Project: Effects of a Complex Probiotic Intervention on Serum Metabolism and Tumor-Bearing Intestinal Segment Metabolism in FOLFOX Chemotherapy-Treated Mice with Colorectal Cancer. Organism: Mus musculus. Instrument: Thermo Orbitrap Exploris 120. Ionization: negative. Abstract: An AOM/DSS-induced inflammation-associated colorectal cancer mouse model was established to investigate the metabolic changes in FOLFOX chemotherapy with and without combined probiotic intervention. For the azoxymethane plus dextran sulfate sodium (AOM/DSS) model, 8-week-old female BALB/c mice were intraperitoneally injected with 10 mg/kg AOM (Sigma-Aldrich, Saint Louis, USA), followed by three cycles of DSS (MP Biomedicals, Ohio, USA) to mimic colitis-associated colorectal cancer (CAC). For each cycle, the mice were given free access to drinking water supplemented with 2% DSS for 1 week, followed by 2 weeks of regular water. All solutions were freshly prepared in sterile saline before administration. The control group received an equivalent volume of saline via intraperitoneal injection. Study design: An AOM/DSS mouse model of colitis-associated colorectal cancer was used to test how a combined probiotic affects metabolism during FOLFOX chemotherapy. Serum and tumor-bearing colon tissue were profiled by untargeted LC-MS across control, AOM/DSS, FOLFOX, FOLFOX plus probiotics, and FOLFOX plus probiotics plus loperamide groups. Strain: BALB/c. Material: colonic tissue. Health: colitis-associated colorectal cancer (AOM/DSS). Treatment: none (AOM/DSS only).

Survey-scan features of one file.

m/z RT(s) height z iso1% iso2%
268.973 245 4.3e5 - - -
432.983 245 4.0e5 - - -
268.915 245 3.7e5 - - -
436.050 245 2.6e5 - - -
309.855 245 2.5e5 - - -
240.975 245 2.5e5 - - -
177.003 245 2.3e5 - - -
282.947 245 2.2e5 - - -
468.981 245 2.1e5 - - -
317.027 245 2.1e5 - - -
314.964 245 2.1e5 - - -
326.978 245 1.7e5 - - -
315.011 245 1.6e5 - - -
134.017 245 1.6e5 - - -
240.870 245 1.6e5 - - -
285.001 245 1.6e5 - - -
243.986 245 1.4e5 - - -
312.007 245 1.4e5 - - -
390.980 245 1.4e5 - - -
257.006 245 1.3e5 - - -
314.856 245 1.3e5 - - -
303.011 245 1.1e5 - - -
290.098 245 1.0e5 - - -
237.870 245 1.0e5 - - -
168.006 245 9.5e4 - - -
238.869 245 9.4e4 - - -
234.871 245 8.2e4 - - -
481.977 245 8.2e4 - - -
272.935 245 8.0e4 - - -
168.990 246 7.8e5 - - -
261.001 246 6.8e5 - - -
258.985 246 4.2e5 - - -
242.990 246 3.0e5 - - -
428.058 246 3.0e5 1 14 -
441.991 246 3.0e5 - - -
287.016 246 2.4e5 - - -
274.056 246 2.4e5 - - -
290.954 246 2.0e5 - - -
313.990 246 2.0e5 - - -
270.931 246 1.5e5 - - -
288.940 246 1.1e5 - - -
341.003 246 1.1e5 - - -
457.965 246 1.0e5 - - -
344.025 246 1.0e5 - - -
343.018 246 9.7e4 - - -
246.968 246 9.3e4 - - -
338.988 246 8.2e4 - - -
328.057 246 7.8e4 - - -
132.030 246 7.6e5 - - -
301.032 246 5.6e5 - - -
317.098 246 4.5e5 - - -
613.138 246 1.9e5 - - -
253.009 246 1.5e5 - - -
494.056 246 1.0e5 - - -
463.974 246 9.9e4 - - -
319.042 247 8.6e5 - - -
404.046 247 6.2e5 1 12 -
303.082 247 3.2e5 - - -
426.028 247 2.2e5 - - -
407.021 247 1.7e5 - - -
223.019 247 1.5e5 - - -
434.021 247 1.1e5 - - -
255.983 247 9.5e4 - - -
359.050 247 8.1e4 - - -
645.095 247 8.0e4 - - -
270.001 247 7.9e4 - - -
566.121 248 2.2e5 - - -
621.083 248 1.7e5 - - -
246.145 248 9.8e4 - - -
360.034 248 8.5e4 - - -
216.135 248 4.9e5 - - -
210.028 248 1.6e5 - - -
210.991 248 1.5e5 - - -
319.006 248 1.2e5 - - -
348.959 248 1.1e5 - - -
232.009 248 8.7e4 - - -
298.137 248 8.5e4 - - -
138.980 249 8.6e5 - - -
284.017 249 6.2e5 - - -
291.082 249 5.9e5 - - -
228.975 249 3.4e5 - - -
329.029 249 2.7e5 - - -
565.046 249 2.3e5 - - -
260.040 249 2.2e5 - - -
311.014 249 1.8e5 - - -
305.044 249 1.5e5 - - -
413.022 249 1.3e5 - - -
211.000 249 1.2e5 - - -
203.023 249 1.2e5 - - -
263.988 249 1.1e5 - - -
246.986 249 9.4e4 - - -
216.957 249 8.8e4 - - -
235.991 249 8.5e4 - - -
238.905 249 7.9e4 - - -
604.208 249 7.9e4 - - -
365.998 250 7.7e5 - - -
285.996 250 6.7e5 - - -
362.049 250 6.4e5 1 11 -
547.120 250 2.7e5 - - -
115.003 250 2.5e5 - - -
